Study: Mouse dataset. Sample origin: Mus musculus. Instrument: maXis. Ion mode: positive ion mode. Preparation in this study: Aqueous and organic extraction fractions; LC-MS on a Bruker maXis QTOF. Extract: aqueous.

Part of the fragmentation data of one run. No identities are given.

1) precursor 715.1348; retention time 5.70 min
102.0563|22
120.0806|46
129.1013|100
141.0648|21
147.1108|23
157.0967|21
159.1134|17
169.0590|61
185.0903|36
187.0710|16
199.0702|18
213.0850|55
217.0813|17
227.1744|36
242.1849|21
260.1968|45
270.1772|27
279.1850|22
280.1624|25
284.0867|29
298.1798|42
302.0986|22
328.1105|25
341.1440|40
342.1481|17
373.2914|20
454.2253|17
460.3176|19
462.2694|31
496.1622|36
500.2114|18
513.1868|17
557.3618|75
558.3669|36
704.4254|21
705.4351|20

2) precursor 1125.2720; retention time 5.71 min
129.1030|13
147.1132|7
260.1973|13
462.2656|41
463.2726|11
480.2656|10
498.2836|9
520.2629|7
538.2760|16
557.3598|8
581.3186|7
791.8963|10
849.4476|9
852.4816|9
852.8150|12
853.1534|8
865.1423|7
866.1577|9
866.3916|8
868.4394|8
905.0057|7
920.5032|9
946.8296|13
947.1672|10
947.4948|16
952.8469|75
953.1797|100
953.5220|84
953.6569|8
953.7474|8
953.8560|68
954.1865|35
954.5196|16
987.4862|7
1048.5698|16
1049.5562|12

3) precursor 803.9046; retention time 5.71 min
120.0802|19
126.0207|9
175.1166|6
187.1067|10
187.1409|7
197.1261|10
208.0642|6
209.1325|8
215.1011|15
227.1413|6
233.1612|6
319.2385|9
337.2527|30
338.2528|10
362.1653|13
363.1716|9
413.2637|8
462.2647|100
463.2673|50
464.2674|11
480.2749|33
481.2797|9
484.2511|10
498.2798|8
500.2138|20
502.2568|10
516.1924|8
517.1711|7
518.1862|10
520.2648|12
536.1998|10
537.1984|7
538.2778|15
539.2896|8
554.2410|7
560.2577|11

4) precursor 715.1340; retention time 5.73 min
102.0567|18
120.0809|61
129.1015|61
147.1126|20
157.0956|16
167.0817|28
169.0601|22
185.0891|39
189.0859|14
199.1782|24
201.1207|21
213.0851|53
216.1316|16
217.0825|28
230.1151|32
242.1499|27
244.0916|28
256.0905|18
259.0956|19
260.1950|29
279.1887|25
280.1672|18
284.0877|18
298.1736|32
310.1041|15
341.1450|60
411.2568|16
460.3104|16
462.2675|20
496.1713|20
541.2540|15
557.3666|100
558.3643|24
624.2201|16
704.4348|34
705.4368|15

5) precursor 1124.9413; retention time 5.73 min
129.1030|16
147.1118|11
213.0899|8
244.0889|8
260.1932|14
302.0939|8
337.2495|15
338.2559|12
341.1494|7
342.1458|7
462.2667|20
463.2770|14
538.2764|7
557.3660|11
558.3596|9
704.4282|8
848.9481|7
849.4376|13
852.4889|7
852.8144|13
853.4867|8
904.9966|8
905.4832|7
946.8377|8
947.1752|11
947.8433|7
952.8417|71
953.1776|100
953.5143|84
953.8446|68
954.1709|27
954.5129|10
954.5242|8
954.8616|9
1048.5479|9
1049.5527|7

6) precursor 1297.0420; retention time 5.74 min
129.0992|9
337.2514|14
338.2599|6
395.2563|8
462.2658|47
463.2710|22
464.2678|9
480.2753|23
481.2793|17
498.2865|15
500.2141|6
502.2609|12
516.3041|7
520.2700|11
538.2803|36
539.2794|6
585.8170|6
735.3633|9
848.4334|6
852.8113|8
905.4700|9
947.4994|14
952.8444|53
953.1813|100
953.5153|69
953.8492|32
954.1735|23
954.5333|6
960.4836|7
1031.5836|9
1032.5702|7
1048.5537|7
1052.5403|7
1053.5865|13
1054.5712|7
1125.9218|7

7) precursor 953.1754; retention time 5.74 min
129.1030|15
173.1304|14
199.1791|26
201.1233|13
213.0897|20
215.1428|23
216.0993|14
217.1245|16
225.1416|13
260.1939|15
284.1587|13
302.0950|19
337.2529|26
338.2537|29
340.1775|14
345.1662|15
370.1464|13
442.1913|13
458.1924|14
462.2634|100
463.2712|30
480.2768|37
484.2401|12
485.2353|14
513.1893|13
538.2667|13
539.2791|16
554.2440|15
557.3591|19
559.2746|13
632.8398|15
642.2507|17
812.4770|17
839.3293|13
905.0291|15
953.1762|21

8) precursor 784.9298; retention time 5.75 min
136.0738|3
148.0022|9
159.1174|4
199.1519|4
201.1236|4
208.0602|6
211.1464|3
227.1396|7
227.1759|4
319.2411|7
337.2512|24
338.2585|6
339.2671|3
395.2559|13
396.2593|3
413.2634|14
414.2642|5
462.2654|100
463.2701|26
464.2668|13
480.2752|24
481.2753|11
484.2449|16
485.2456|9
498.2832|15
499.2924|4
502.2582|27
503.2605|6
518.2259|4
520.2692|23
521.2701|6
522.2689|6
538.2787|57
539.2797|18
540.2804|7
554.2509|5

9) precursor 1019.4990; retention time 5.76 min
120.0781|15
129.1006|14
131.0786|10
136.0762|20
159.0755|13
160.0790|8
173.1359|13
223.1058|10
228.0975|9
319.2407|12
337.2513|35
422.2741|10
442.2107|8
458.7395|9
462.2661|100
463.2695|54
464.2675|14
480.2722|42
481.2795|13
484.2448|9
498.2888|17
499.2875|8
502.2555|11
518.2200|10
538.2783|25
554.2407|18
639.3332|8
881.6804|8
886.4134|11
890.1756|17
890.4236|24
890.6824|31
890.9423|18
891.1832|17
891.4567|8
892.2325|8

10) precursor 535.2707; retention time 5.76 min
126.0217|15
148.0037|89
159.1161|7
183.1176|5
197.1324|7
199.1461|12
208.0630|13
209.1325|8
213.1620|10
227.1417|17
227.1781|6
248.0943|5
309.2554|4
319.2396|20
320.2456|9
337.2518|49
338.2548|13
359.2319|11
377.2418|7
395.2544|34
411.2537|6
413.2649|25
462.2661|100
463.2700|30
464.2690|10
480.2761|8
482.2335|5
484.2476|57
485.2459|10
500.2125|38
501.2137|11
502.2568|44
503.2662|6
518.2233|17
519.2250|7
520.2693|28

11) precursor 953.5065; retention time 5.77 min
120.0796|16
126.0218|15
136.0836|18
155.0839|16
209.1339|18
215.1371|36
226.1235|17
260.1940|16
301.1222|19
319.2397|26
337.2484|37
338.2527|16
341.1438|16
375.1718|17
443.2218|17
462.2660|100
463.2710|29
464.2646|28
480.2803|21
495.3249|20
500.2172|18
500.2726|16
502.2036|20
502.2625|16
520.2593|23
554.2485|16
555.2410|19
558.3560|16
578.7823|18
656.3364|17
697.8690|15
755.3329|15
782.8987|23
802.3997|16
933.4836|17
953.5123|18

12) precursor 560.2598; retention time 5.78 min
159.0917|3
208.0013|4
223.9961|4
235.1058|4
242.0042|4
244.0236|4
270.0408|3
319.2436|5
335.2266|4
337.2501|17
338.2569|6
416.1398|3
429.2032|3
462.2524|3
488.2220|4
500.1600|3
500.2170|3
501.2235|3
502.2298|3
504.2133|7
506.2302|17
507.2303|7
508.2251|3
516.1798|6
518.2219|3
521.2450|3
524.2444|22
525.2397|7
534.2028|3
536.2250|7
542.2308|4
554.2434|29
555.2511|9
557.2462|6
558.2403|21
560.2609|100

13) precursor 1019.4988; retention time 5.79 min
120.0801|29
126.0213|11
129.1025|23
130.0859|11
136.0761|17
147.0779|11
159.0782|13
189.0835|11
228.0966|20
276.1628|11
302.1539|11
319.2402|20
329.1460|15
337.2475|38
460.2437|12
462.2655|100
463.2685|46
464.2767|47
480.2749|50
481.2796|21
482.2753|11
498.2848|25
499.2852|23
516.2967|21
518.2941|11
523.2759|13
538.2808|23
554.2452|13
855.4118|13
890.1862|15
890.4284|33
890.6709|45
890.9276|46
891.1813|17
917.5103|12
983.4905|12

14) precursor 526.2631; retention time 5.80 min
107.0815|18
126.0215|58
141.1033|22
148.0033|100
149.0043|19
150.0007|21
175.1122|19
189.1225|21
199.1458|21
208.0657|28
209.1341|29
211.1449|19
255.1704|18
319.2425|26
321.1258|18
337.2490|66
338.2538|31
395.2526|38
413.2632|43
414.2605|17
444.2741|19
462.2633|85
463.2671|45
464.2726|43
474.2411|48
474.7430|57
475.7397|18
484.2434|50
485.2468|49
500.2180|23
502.2108|17
502.2543|49
518.2191|22
520.2646|50
521.2623|21
522.2548|20

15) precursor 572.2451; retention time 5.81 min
120.0800|14
159.0924|13
227.1809|7
242.1783|9
253.1911|12
276.1608|7
286.1316|6
296.2415|9
326.1677|7
331.1405|10
337.2588|6
356.2538|8
438.1263|7
490.2201|7
493.2697|7
500.1447|8
514.1643|9
516.1831|72
517.1923|22
518.1783|16
518.2189|7
530.0619|7
534.1973|30
535.2037|7
536.2050|15
537.2134|10
538.1893|7
538.2562|8
552.2122|34
553.2155|14
554.2409|100
555.2421|45
556.2283|14
557.2485|7
560.3249|7
570.2219|17

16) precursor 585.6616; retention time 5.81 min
117.0992|21
129.1016|74
136.0716|22
157.0957|44
158.0937|37
159.0965|24
175.1167|29
185.1232|26
199.1826|25
201.1223|66
211.0705|21
211.1101|25
216.1329|49
226.0869|30
228.1306|26
229.1264|29
244.0925|46
246.1562|35
257.1708|21
295.1471|30
311.1376|25
319.2490|22
341.1474|27
343.1625|25
375.1916|22
444.2693|26
536.2368|22
546.1925|24
550.2374|28
554.2413|100
555.2437|32
556.2495|24
557.3168|21
563.8132|23
570.2304|28
572.2093|29

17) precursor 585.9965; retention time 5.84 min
101.0734|32
120.0812|26
129.1015|100
157.0964|23
157.1330|33
158.0973|19
175.1184|22
181.0573|19
201.1239|59
211.1436|20
214.1213|20
216.1329|32
217.1317|19
226.0837|32
229.1183|20
239.1167|23
242.1428|17
244.0926|50
246.0982|18
246.1530|66
311.1264|20
339.2107|17
343.1618|27
370.2069|17
428.2564|17
468.2436|21
485.2400|19
488.2793|27
499.7837|29
534.3121|17
536.2326|27
538.1858|21
554.2499|69
556.2404|17
564.3153|22
573.2606|18

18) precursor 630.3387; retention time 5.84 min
110.0705|42
120.0799|22
129.1010|19
136.0732|15
147.1150|18
185.1626|100
201.1080|27
213.1597|24
218.1492|40
229.1014|17
235.1072|36
257.1398|13
258.1433|16
263.1003|23
267.1113|21
285.1284|15
295.1039|16
313.1401|13
317.2198|18
326.1843|16
328.1820|14
342.1870|21
396.1701|23
400.2379|12
414.1799|20
415.1841|12
419.2667|12
444.2461|18
470.2408|19
471.2411|13
501.2030|14
529.1978|19
539.2639|14
553.2871|13
554.2462|16
561.2429|14

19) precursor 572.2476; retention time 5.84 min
110.0732|11
143.1249|10
169.1316|11
183.1196|11
195.1503|10
251.1460|11
260.0869|16
336.1559|12
343.1578|18
355.2563|14
405.1857|10
406.0779|11
449.2441|10
464.2753|13
472.2210|11
473.3358|12
514.1768|16
516.1825|96
517.1949|40
518.1751|15
519.1866|10
520.2023|13
520.6882|10
534.1919|41
535.1978|26
536.2103|12
539.3124|10
545.2586|16
552.2166|20
553.2104|14
554.2442|100
554.7484|13
555.2501|41
556.2405|18
570.2264|40
572.2532|44

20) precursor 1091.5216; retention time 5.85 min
120.0806|15
136.0723|18
148.0016|16
173.1274|21
201.1304|16
244.0911|19
244.1338|18
252.1025|16
319.2383|16
337.2528|31
413.2635|21
448.7381|15
462.2668|62
463.2668|32
464.2701|21
480.2788|24
481.2986|16
498.2930|26
501.2396|17
520.2657|18
521.2836|17
538.2768|32
539.2883|15
545.3283|16
554.2476|36
555.2604|15
560.2599|37
561.2709|25
577.3610|15
749.3287|15
1069.4983|19
1073.5117|16
1088.5033|25
1089.0178|26
1089.5117|23
1091.5135|100

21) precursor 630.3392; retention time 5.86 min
110.0712|57
120.0802|48
129.1026|17
130.0856|17
147.1131|21
153.1012|17
173.1278|22
185.1644|100
201.1092|17
212.0988|18
218.1501|33
221.1022|11
229.1002|27
230.1115|14
235.1058|18
249.0967|21
257.1390|14
267.1078|15
285.1345|17
317.2186|13
325.1873|14
328.1788|22
342.1824|11
343.1890|12
380.2072|28
398.2216|15
414.1738|28
418.2632|16
444.7504|11
470.2493|12
529.2023|39
530.2039|21
546.3222|16
553.2845|11
554.2461|13
614.2923|18

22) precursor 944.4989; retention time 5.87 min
101.0703|24
129.1006|54
136.0751|33
187.1421|36
209.1264|23
213.1650|28
214.1177|22
244.0872|24
257.1285|22
263.1404|26
286.1017|28
310.2171|24
325.2408|26
337.2534|23
388.1739|23
415.2428|24
429.2090|26
462.2656|100
463.2586|36
503.2675|30
520.2577|27
537.2717|30
538.2796|29
554.2481|37
560.2529|43
561.2670|29
571.2706|27
643.2703|27
674.3315|25
700.4197|25
741.3598|30
759.3811|23
786.4253|32
793.3892|23
881.3878|24
944.5090|69

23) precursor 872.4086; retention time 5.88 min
147.1071|28
148.0028|25
155.0822|25
157.0957|29
175.0894|37
187.1522|23
201.1202|35
215.1382|33
227.1632|30
248.1363|23
257.1222|24
260.1027|52
263.1463|26
329.1368|25
337.2546|68
373.1889|29
392.1837|26
462.2726|100
463.2699|43
464.2781|25
500.2062|28
504.2308|26
520.2709|36
525.3080|31
554.2495|43
560.2608|25
561.3154|27
572.2186|24
587.3074|25
695.3724|25
700.7187|23
701.3793|28
717.3197|29
740.3553|33
784.3697|27
837.4675|27

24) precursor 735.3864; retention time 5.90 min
120.0803|78
129.1039|25
130.0649|28
147.1130|46
157.1333|27
159.0903|40
167.0827|24
205.1006|29
206.1006|32
215.1376|25
217.0936|35
234.1231|100
249.1212|40
261.1633|27
262.1187|42
263.1333|26
284.1967|31
304.1297|26
313.1254|24
329.1526|32
334.1776|27
337.2541|26
345.1552|31
346.1611|24
348.1506|26
363.1665|44
415.1939|28
462.2679|39
480.2480|49
532.2698|26
554.2469|67
555.2499|35
611.2780|34
712.3208|24
712.3606|24
713.3334|24

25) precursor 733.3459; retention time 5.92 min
120.0807|44
129.1052|30
130.0681|30
145.0623|32
147.1109|28
159.0909|30
161.1348|32
187.1026|31
199.1808|31
201.0819|30
215.1358|29
216.1258|32
217.0955|48
233.0960|34
234.1238|100
239.1507|30
245.0936|32
258.1431|39
262.1182|72
263.1388|85
298.1442|29
301.1338|36
314.1702|40
333.1752|36
344.1969|37
345.1512|77
363.1665|44
380.1636|36
513.3472|47
553.2843|35
554.2419|67
630.8599|32
639.3727|31
639.8563|30
712.3326|29
713.3380|29

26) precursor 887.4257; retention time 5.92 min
120.0817|14
129.1028|39
136.0756|12
169.1005|12
187.1439|10
201.1237|12
215.1346|15
223.1502|9
226.1216|10
227.1393|9
228.1049|9
228.1388|14
229.1623|10
239.1435|10
242.1517|10
270.1809|16
295.1428|20
298.1678|9
300.1630|9
337.2525|12
377.2084|10
397.2049|9
426.2503|10
462.2693|18
463.2692|16
533.2708|11
538.2670|10
554.2483|22
555.2475|10
600.2895|10
652.3369|10
662.3788|11
673.4043|22
712.3204|9
740.3685|11
887.4259|100

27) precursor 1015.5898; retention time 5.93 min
115.0890|6
120.0788|9
171.0763|6
213.1594|6
219.1454|5
229.1234|6
261.1054|9
270.1548|6
302.1267|6
309.2593|5
312.1275|6
319.2375|5
337.2514|19
338.2595|6
387.2527|6
462.2639|100
463.2691|33
464.2751|17
480.2773|34
481.2799|13
482.2800|8
482.3144|6
483.2682|5
484.2509|6
491.2785|6
498.2863|20
499.2901|9
500.2811|6
502.2604|6
516.2972|9
536.2322|6
538.2785|10
554.2416|11
762.3768|6
930.4663|7
990.4915|6

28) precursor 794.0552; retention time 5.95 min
120.0787|17
126.0508|11
129.1043|13
136.0751|24
173.1281|100
183.1417|11
197.1298|11
201.1214|50
202.1245|18
219.0839|22
241.1945|12
247.0791|13
258.1463|13
316.1510|62
317.1534|16
337.2527|29
343.1795|12
399.2376|12
419.1308|16
462.2680|55
463.2705|27
473.2851|19
480.2753|22
484.2595|13
500.2137|36
536.2392|17
538.2864|16
554.2432|33
556.2462|11
560.2708|15
562.2092|17
588.3118|13
601.2253|12
619.2380|14
767.8686|26
768.3780|24

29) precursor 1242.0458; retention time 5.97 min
120.0794|19
175.1144|13
185.1694|10
263.0915|12
276.1623|10
290.1395|15
337.2531|13
355.1301|10
380.1246|17
408.1244|36
437.2193|13
462.2691|19
463.2668|11
480.2762|12
491.1573|17
495.2213|11
538.2732|11
560.2685|17
620.1932|11
678.3521|10
825.4236|13
865.8914|10
865.9440|17
962.1666|10
984.9561|11
1018.4907|10
1021.5398|11
1034.5081|10
1037.9581|11
1039.0643|10
1068.5226|10
1068.5825|12
1092.5262|11
1131.3011|11
1231.4442|10
1242.0485|100

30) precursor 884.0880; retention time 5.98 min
120.0803|37
129.1005|59
136.0741|45
159.1210|31
173.1270|36
228.1312|31
233.1361|29
272.1413|41
306.0551|46
319.2413|26
338.2513|26
344.1686|26
402.2489|43
403.2511|31
419.1363|26
442.2940|31
462.2687|71
463.2682|28
464.2734|36
480.2717|44
515.3282|31
554.2419|68
586.3619|60
641.7907|26
673.3954|100
674.3973|33
678.3424|28
679.2841|29
710.3353|29
744.3649|33
745.4005|33
786.4727|60
787.4794|42
838.4425|28
842.4367|26
884.0865|29
